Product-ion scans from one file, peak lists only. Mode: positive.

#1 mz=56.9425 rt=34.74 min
42.0341:24 56.9419:999

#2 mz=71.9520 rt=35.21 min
42.0339:385 44.0493:33 44.9974:15 51.0818:137 55.0549:704 55.9344:250 55.9570:405 56.0495:451 56.1239:29 56.2592:26 57.0574:620 57.1235:15 71.9520:999

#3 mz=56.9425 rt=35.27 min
42.0353:62 54.9371:26 56.9424:999

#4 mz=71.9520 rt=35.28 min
40.0288:23 42.0341:326 42.3243:11 44.0506:120 53.0384:27 55.0400:42 55.0543:213 55.9342:103 55.9570:102 56.0494:90 57.0582:380 71.9516:999

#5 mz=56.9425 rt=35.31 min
42.0338:92 56.9415:999

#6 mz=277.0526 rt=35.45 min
114.9839:102 117.0690:215 119.0846:398 146.9891:87 159.1163:39 173.0043:316 175.0200:770 189.0356:24 191.0148:999 192.0180:22 213.0366:187 214.0402:23 215.0515:149 219.0093:336 233.0613:46 277.0496:27

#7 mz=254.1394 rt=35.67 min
51.9405:62 67.0540:34 84.9385:21 84.9588:50 91.0531:26 100.1106:34 107.0471:83 117.0707:58 118.0721:69 126.0999:25 143.0855:30 145.0652:55 145.1011:589 155.0833:63 163.0740:754 163.1479:44 173.0979:135 177.1264:45 180.0920:30 190.1210:22 191.1058:999 219.0997:352

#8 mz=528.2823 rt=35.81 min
44.0502:39 60.0446:45 86.0968:999 87.1000:38 110.0714:23 132.1021:308 166.0610:21 173.1281:35 201.1233:27 245.1860:67 251.1501:83 437.2289:42

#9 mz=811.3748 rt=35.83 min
110.0728:23 166.0596:16 223.1536:11 234.1254:16 251.1501:71 324.1445:11 403.1592:10 437.2296:23 438.2248:8 522.2055:8 543.2195:9 561.2268:18 566.2725:34 608.2767:6 611.2540:11 625.2878:7 653.3041:24 680.2719:12 682.3118:9 698.2884:6 706.3314:14 724.3397:30 766.3490:10 775.3493:13 783.3754:47 793.3610:259 794.3638:60 811.3723:999

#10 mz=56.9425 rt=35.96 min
41.0262:67 41.0385:19 42.0340:96 56.9420:999

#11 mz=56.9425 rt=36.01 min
42.0345:44 56.9415:999

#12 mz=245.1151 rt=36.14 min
43.0197:159 60.0454:184 82.9582:484 84.9373:560 84.9591:349 86.0956:999 109.0634:359 117.0678:405 124.8741:268 139.8624:206 143.8549:272 147.1138:98 155.8715:286 161.0006:170 163.8869:509 165.0902:242 168.8668:679 170.8676:284 171.1140:166 171.8525:355 171.8667:446 173.0067:705 176.0754:149 183.9950:155 199.0931:114 209.8729:295 227.0790:226 243.0860:350

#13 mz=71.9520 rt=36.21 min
42.0326:30 43.9524:106 44.0130:89 44.0502:181 55.0549:363 55.9356:47 55.9567:320 56.0485:155 57.0572:595 71.9519:999

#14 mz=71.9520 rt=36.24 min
40.0630:13 40.1687:14 42.0337:195 44.0562:21 53.1973:15 53.9382:14 55.0543:211 55.9342:148 55.9575:151 56.0478:32 57.0570:354 71.9515:999

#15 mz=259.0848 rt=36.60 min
41.0383:280 51.9403:453 57.9335:301 71.0689:377 96.9352:142 120.8730:573 126.9460:342 127.0249:144 131.0512:250 146.9877:262 150.8933:310 155.1189:173 162.0607:238 167.8583:88 167.9844:237 168.8696:290 169.8742:201 169.9515:364 173.8678:185 180.8677:734 182.9007:387 184.8642:999 185.0851:172 185.1560:114 186.9173:89 196.9459:219 232.0711:584 259.0858:783

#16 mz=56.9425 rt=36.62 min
42.0340:105 56.9420:999

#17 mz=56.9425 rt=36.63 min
41.0270:81 41.0392:79 42.0337:119 56.9422:999

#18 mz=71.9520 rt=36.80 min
41.0387:16 42.0345:174 43.4537:25 44.0500:126 53.0397:47 55.0540:93 55.9338:18 55.9564:85 56.0491:196 57.0575:437 57.3023:20 71.9519:999

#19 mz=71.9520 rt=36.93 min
40.1072:11 40.2107:11 42.0344:91 42.1688:14 44.0144:78 44.0504:63 44.2341:20 55.0539:219 55.0817:6 55.9353:155 55.9569:11 56.0499:220 57.0573:217 70.0657:97 71.9522:999

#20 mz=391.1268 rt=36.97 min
88.0382:89 101.1084:77 117.9578:47 129.0001:56 136.9882:79 163.0720:70 177.0930:71 188.0683:477 200.0672:138 203.0722:42 209.0303:85 215.0699:95 226.0432:110 244.0559:781 245.0626:71 267.0868:82 278.7997:79 282.1559:73 286.0598:58 299.8806:48 301.0146:71 327.0865:44 332.0216:44 345.1673:53 373.1953:99 373.3008:76 374.1262:88 391.1278:999

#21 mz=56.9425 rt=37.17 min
41.0251:59 54.0330:38 56.9422:999

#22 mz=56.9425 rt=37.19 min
41.0398:37 56.9418:999

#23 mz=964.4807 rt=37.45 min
136.0742:7 175.1222:5 201.1219:5 215.1351:6 314.1707:6 322.1842:17 401.1968:12 451.2326:6 580.2654:14 679.3401:9 721.3572:5 764.3655:7 819.9025:5 832.3873:6 864.3160:6 910.3843:9 935.4536:11 964.4784:999

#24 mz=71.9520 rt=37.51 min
42.0344:247 44.0124:15 44.0499:55 53.0381:29 55.0544:183 55.9341:79 55.9581:93 56.0496:202 57.0578:264 71.9519:999

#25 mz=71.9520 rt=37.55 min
40.1381:34 40.1537:24 42.0348:188 42.1355:19 43.0431:59 43.9521:49 44.0506:23 53.0390:90 55.0542:411 55.9579:128 56.0501:143 57.0574:543 61.3344:14 70.0655:85 71.9516:999

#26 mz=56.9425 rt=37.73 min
42.0326:35 56.9414:999

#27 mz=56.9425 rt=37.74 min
42.0340:88 56.9419:999

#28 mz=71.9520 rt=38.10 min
40.1382:24 41.0404:25 42.0346:248 44.0500:262 53.0384:39 55.0539:295 55.9342:66 55.9576:150 56.0496:514 57.0576:412 57.2176:28 71.9513:999

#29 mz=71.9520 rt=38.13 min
42.0344:116 44.0515:7 53.0387:43 54.0342:37 55.0535:55 55.9341:121 55.9577:159 56.0194:8 56.0499:208 57.0578:314 71.9514:999

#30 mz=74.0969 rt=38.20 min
41.0256:60 42.0341:252 43.0284:79 45.0580:76 46.0661:999 46.1415:24 46.2692:20 46.3168:28 46.3834:47 56.9361:184 59.0358:77 59.0633:115 74.0971:282

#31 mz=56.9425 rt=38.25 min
41.0269:46 56.9424:999

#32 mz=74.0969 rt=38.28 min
41.9581:29 42.0347:137 43.0057:130 44.0498:229 44.9911:72 46.0652:999 46.0917:24 46.3361:46 47.0636:71 56.9350:236 74.0961:93

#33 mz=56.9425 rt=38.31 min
42.0344:52 56.9424:999

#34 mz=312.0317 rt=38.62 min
85.0277:216 151.1111:47 169.1230:62 171.0800:999 172.0830:52 227.0150:125 253.1451:35 268.0425:41

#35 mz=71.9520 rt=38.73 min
42.0335:313 42.0572:9 42.1339:23 44.0498:225 55.0551:155 55.9333:44 55.9568:203 56.0479:77 56.5304:23 57.0575:294 70.0652:28 71.9518:999

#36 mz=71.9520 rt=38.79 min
42.0343:109 43.0527:91 44.0490:85 55.0536:126 55.9339:191 56.0494:398 57.0576:573 57.0869:16 58.0650:35 71.9521:999

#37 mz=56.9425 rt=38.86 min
42.0351:71 53.0381:66 56.9423:999

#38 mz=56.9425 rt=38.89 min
41.0255:86 42.0353:50 56.9420:999

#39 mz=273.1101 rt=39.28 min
51.9395:216 67.0539:212 67.9336:235 82.0662:330 84.0797:98 84.9368:119 84.9589:125 123.0116:247 129.0678:60 130.0211:70 143.0836:89 147.0168:201 147.1149:69 164.8717:999 165.8736:132 165.9135:61 173.1250:109 174.9271:78 181.8719:71 184.8579:60 184.9360:125 187.1451:99 217.1049:63 219.1371:176 227.0639:89 235.7947:221 253.1545:143 255.1377:210

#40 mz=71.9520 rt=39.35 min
40.0519:12 42.0352:294 42.0617:9 43.0381:39 44.0501:88 55.0166:12 55.0544:402 55.9326:64 55.9569:43 56.0486:116 57.0570:365 70.3542:17 71.9520:999

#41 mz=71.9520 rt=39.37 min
41.0387:161 42.0345:239 44.0131:106 44.0499:130 55.0540:125 55.9340:158 55.9572:182 56.0489:325 57.0578:629 57.3943:38 71.9519:999

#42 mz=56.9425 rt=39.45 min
55.9345:999 56.0491:264 56.2751:14 56.9422:321 56.9648:192 57.0530:36

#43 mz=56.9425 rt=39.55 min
55.9348:999 56.0498:140 56.9421:247 56.9656:166

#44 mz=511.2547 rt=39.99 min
70.0651:26 71.0679:45 95.0873:36 109.1007:67 115.9590:36 141.0007:47 141.0200:37 171.1137:50 183.1108:36 205.1192:37 213.1645:26 219.1356:201 221.1292:27 225.1195:37 253.1936:151 254.1994:46 271.2080:191 281.1790:27 299.1998:999 300.2043:56 317.2095:302 318.2159:57 335.2204:71 336.0874:30 401.2892:26 429.1015:27 452.1482:37 476.0818:29

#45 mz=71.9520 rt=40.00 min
42.0346:350 44.0131:42 44.0495:47 54.9455:52 55.0192:10 55.0545:150 55.9338:52 55.9574:122 56.0496:112 57.0569:186 57.4364:17 71.9514:999

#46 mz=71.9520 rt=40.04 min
42.0344:218 44.0497:32 44.9925:101 53.0383:30 55.0186:35 55.0539:245 55.9356:220 55.9564:148 56.0499:205 57.0581:156 71.9513:999

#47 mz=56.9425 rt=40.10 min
41.0268:62 42.0335:163 56.9418:999

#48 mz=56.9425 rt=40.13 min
41.0383:36 43.0174:68 56.9425:999

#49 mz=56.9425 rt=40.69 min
42.0337:103 56.9416:999

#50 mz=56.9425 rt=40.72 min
42.0348:78 56.9423:999

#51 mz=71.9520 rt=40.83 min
42.0344:184 44.0504:280 55.0535:435 55.9341:112 55.9574:125 56.0499:363 57.0579:596 59.8490:13 71.9521:999

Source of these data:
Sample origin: Homo sapiens
Instrument: 6545 Q-TOF LC/MS
This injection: dose: 15 uL injection
Dataset: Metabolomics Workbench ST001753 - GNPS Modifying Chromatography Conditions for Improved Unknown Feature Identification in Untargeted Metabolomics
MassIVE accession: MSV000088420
